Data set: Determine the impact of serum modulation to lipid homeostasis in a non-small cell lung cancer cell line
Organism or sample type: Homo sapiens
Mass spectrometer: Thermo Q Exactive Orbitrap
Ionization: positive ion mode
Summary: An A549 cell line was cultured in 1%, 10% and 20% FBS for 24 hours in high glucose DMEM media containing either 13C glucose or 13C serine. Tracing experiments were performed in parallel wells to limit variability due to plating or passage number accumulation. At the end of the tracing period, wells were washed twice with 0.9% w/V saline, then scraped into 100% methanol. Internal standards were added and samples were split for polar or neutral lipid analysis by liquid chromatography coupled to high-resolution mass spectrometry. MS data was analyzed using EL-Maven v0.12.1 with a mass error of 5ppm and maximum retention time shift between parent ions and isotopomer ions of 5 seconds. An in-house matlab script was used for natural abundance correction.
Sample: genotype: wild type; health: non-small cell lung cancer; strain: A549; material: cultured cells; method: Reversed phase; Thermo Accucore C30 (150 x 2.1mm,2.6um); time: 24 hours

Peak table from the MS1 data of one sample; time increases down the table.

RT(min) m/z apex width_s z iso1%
2.24 226.045 1.3e5 14 - -
2.24 541.262 1.3e5 13 - -
2.24 357.151 1.2e5 14 - -
2.24 251.128 1.2e5 12 - -
2.24 557.293 1.2e5 6 - -
2.24 307.094 1.1e5 16 - -
2.24 509.236 1.1e5 18 - -
2.24 520.275 1.1e5 25 - -
2.24 327.084 1.1e5 4 - -
2.24 400.196 1.1e5 12 - -
2.24 370.192 1.1e5 9 - -
2.25 341.157 9.4e5 21 1 15
2.25 367.173 9.3e5 20 - -
2.25 348.201 9.0e5 25 - -
2.25 392.227 8.7e5 28 - -
2.25 397.183 7.0e5 20 1 16
2.25 374.217 6.4e5 28 - -
2.25 411.199 5.9e5 19 - -
2.25 295.151 5.3e5 19 - -
2.25 283.102 5.3e5 20 - -
2.25 369.131 5.2e5 25 - -
2.25 390.212 5.0e5 27 - -
2.25 327.141 4.1e5 21 - -
2.25 357.188 3.8e5 23 - -
2.25 313.104 3.5e5 23 - -
2.25 376.196 3.5e5 25 - -
2.25 299.146 3.4e5 16 - -
2.25 285.169 3.3e5 28 - -
2.25 363.177 3.2e5 20 - -
2.25 239.128 3.1e5 24 - -
2.25 506.296 3.0e5 36 - -
2.25 416.227 2.9e5 27 - -
2.25 372.201 2.7e5 25 - -
2.25 322.186 2.5e5 29 - -
2.25 241.143 2.5e5 28 - -
2.25 227.128 2.5e5 28 - -
2.25 255.123 2.5e5 12 - -
2.25 443.225 2.5e5 25 - -
2.25 364.196 2.5e5 26 - -
2.25 474.269 2.4e5 32 - -
2.25 301.164 2.3e5 26 - -
2.25 232.154 2.3e5 27 - -
2.25 400.233 2.2e5 30 - -
2.25 432.222 2.2e5 26 - -
2.25 495.256 2.0e5 23 - -
2.25 243.123 2.0e5 25 - -
2.25 306.154 1.9e5 23 - -
2.25 520.311 1.8e5 45 - -
2.25 213.112 1.7e5 26 - -
2.25 374.181 1.7e5 18 - -
2.25 335.183 1.7e5 26 - -
2.25 209.117 1.6e5 28 - -
2.25 418.207 1.6e5 21 - -
2.25 371.167 1.5e5 16 - -
2.25 245.138 1.5e5 28 - -
2.25 305.135 1.5e5 17 - -
2.25 465.209 1.5e5 18 - -
2.25 340.123 1.3e5 22 - -
2.25 534.291 1.3e5 29 - -
2.25 229.107 1.2e5 11 - -
2.25 348.165 1.2e5 15 - -
2.25 338.165 1.2e5 11 - -
2.25 215.128 1.2e5 4 - -
2.25 350.181 1.1e5 22 - -
2.26 311.146 9.9e5 19 1 12
2.26 332.206 8.1e5 28 - -
2.26 304.175 7.2e5 26 - -
2.26 302.196 7.2e5 29 1 14
2.26 425.214 6.7e5 24 1 19
2.26 355.115 6.4e5 26 - -
2.26 351.178 5.8e5 23 - -
2.26 395.204 5.2e5 22 - -
2.26 276.180 4.7e5 26 - -
2.26 353.136 4.5e5 26 - -
2.26 306.191 3.9e5 29 - -
2.26 260.149 3.9e5 24 - -
2.26 332.170 3.7e5 25 - -
2.26 307.151 3.5e5 19 - -
2.26 300.180 3.5e5 26 - -
2.26 286.164 3.3e5 25 - -
2.26 278.159 3.0e5 23 - -
2.26 258.170 2.8e5 25 - -
2.26 329.157 2.7e5 22 - -
2.26 481.240 2.5e5 23 - -
2.26 444.259 2.4e5 31 - -
2.26 381.131 2.4e5 28 - -
2.26 490.264 2.3e5 27 - -
2.26 234.133 2.1e5 24 - -
2.26 427.193 2.1e5 22 - -
2.26 314.196 2.0e5 29 - -
2.26 253.143 2.0e5 22 - -
2.26 324.149 1.7e5 18 - -
2.26 264.144 1.6e5 23 - -
2.26 451.193 1.6e5 20 - -
2.26 415.193 1.6e5 18 - -
2.26 433.262 1.5e5 32 - -
2.26 469.204 1.5e5 10 - -
2.26 328.175 1.5e5 20 - -
2.26 293.172 1.5e5 21 - -
2.26 381.226 1.5e5 40 - -
